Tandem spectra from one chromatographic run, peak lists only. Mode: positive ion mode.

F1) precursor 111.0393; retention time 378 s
- intense [25-100%]: 97.010 88.005
- moderate [5-25%]: 87.005 79.000
- faint [0-5%]: 106.015 99.014 79.019 78.000 60.045 56.966

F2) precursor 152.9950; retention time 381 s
- intense [25-100%]: 129.979 111.969 70.943
- moderate [5-25%]: 152.995 88.953 83.050
- faint [0-5%]: 110.036 107.086 97.065 93.071 89.003 81.034 79.055 67.055 55.055

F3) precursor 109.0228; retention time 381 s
- intense [25-100%]: 86.007
- moderate [5-25%]: 98.014 95.012 77.002
- faint [0-5%]: 74.998 70.943 67.055

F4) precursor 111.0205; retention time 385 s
- intense [25-100%]: 97.010 88.005
- moderate [5-25%]: 87.005
- faint [0-5%]: 106.015 99.014 79.000 78.000 56.966

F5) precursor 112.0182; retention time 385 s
- intense [25-100%]: 98.008 89.003
- moderate [5-25%]: 88.005 70.943
- faint [0-5%]: 107.013 97.010 88.953 79.997

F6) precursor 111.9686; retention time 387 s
- intense [25-100%]: 98.008 89.003
- moderate [5-25%]: 88.005 70.943
- faint [0-5%]: 111.969 107.013 97.010 88.953 79.997

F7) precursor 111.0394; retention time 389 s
- intense [25-100%]: 97.010 88.005
- moderate [5-25%]: 87.005
- faint [0-5%]: 106.015 79.000 60.045 56.966

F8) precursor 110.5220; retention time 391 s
- intense [25-100%]: 88.005 87.005
- moderate [5-25%]: 97.010 96.010 77.999
- faint [0-5%]: 90.948 72.938

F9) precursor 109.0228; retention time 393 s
- intense [25-100%]: 86.007
- moderate [5-25%]: 95.012 77.002
- faint [0-5%]: 98.014 88.953 81.071 74.998 70.943 67.055

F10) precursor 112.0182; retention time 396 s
- intense [25-100%]: 98.008 89.003
- moderate [5-25%]: 88.953 88.005 70.943
- faint [0-5%]: 107.013 97.010 79.997

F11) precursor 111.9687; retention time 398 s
- intense [25-100%]: 98.008 89.003 70.943
- moderate [5-25%]: 88.953 88.005
- faint [0-5%]: 111.969 107.013 97.010 79.997

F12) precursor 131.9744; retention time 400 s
- intense [25-100%]: 122.020 99.004 90.904 86.097
- moderate [5-25%]: 97.008 89.940 80.994 72.938 71.930
- faint [0-5%]: 108.952 107.951 60.987

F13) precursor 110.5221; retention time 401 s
- intense [25-100%]: 88.005 87.005
- moderate [5-25%]: 97.010 96.010 78.000
- faint [0-5%]: 90.948 72.938

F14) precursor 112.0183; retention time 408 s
- intense [25-100%]: 98.008 89.003 70.943
- moderate [5-25%]: 88.953 88.005
- faint [0-5%]: 107.013 106.964 97.010 95.025 84.082 79.997

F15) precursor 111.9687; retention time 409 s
- intense [25-100%]: 98.008 89.003 70.943
- moderate [5-25%]: 111.969 88.953 88.005
- faint [0-5%]: 107.013 97.010 84.081 79.997

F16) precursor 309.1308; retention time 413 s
- intense [25-100%]: 309.131
- moderate [5-25%]: 285.871 257.876 183.888 159.970 113.964 81.070 59.931 57.071
- faint [0-5%]: 203.816

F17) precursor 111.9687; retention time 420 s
- intense [25-100%]: 98.008 89.003 70.943
- moderate [5-25%]: 111.969 88.953 88.005
- faint [0-5%]: 107.013 106.964 97.010 95.025 84.082 79.997 77.014 68.050

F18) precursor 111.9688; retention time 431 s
- intense [25-100%]: 98.008 89.003 70.943
- moderate [5-25%]: 111.969 88.953 88.005
- faint [0-5%]: 107.013 106.963 97.010 95.025 84.082 79.997 77.014 68.050 56.966

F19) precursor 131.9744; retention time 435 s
- intense [25-100%]: 122.020 99.004 90.904 86.097
- moderate [5-25%]: 108.914 97.008 78.998
- faint [0-5%]: 126.962 117.134 108.951 107.951 104.010 80.994 72.938 71.930 69.071 56.966

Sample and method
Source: Mus musculus
Mass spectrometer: Q Exactive Plus
Treatment: influenza A virus infection
Latitude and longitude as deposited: 35.19 N, 97.44 W
Method: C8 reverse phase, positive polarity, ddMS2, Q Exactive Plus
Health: influenza
Extract: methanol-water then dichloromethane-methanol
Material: lung tissue
Data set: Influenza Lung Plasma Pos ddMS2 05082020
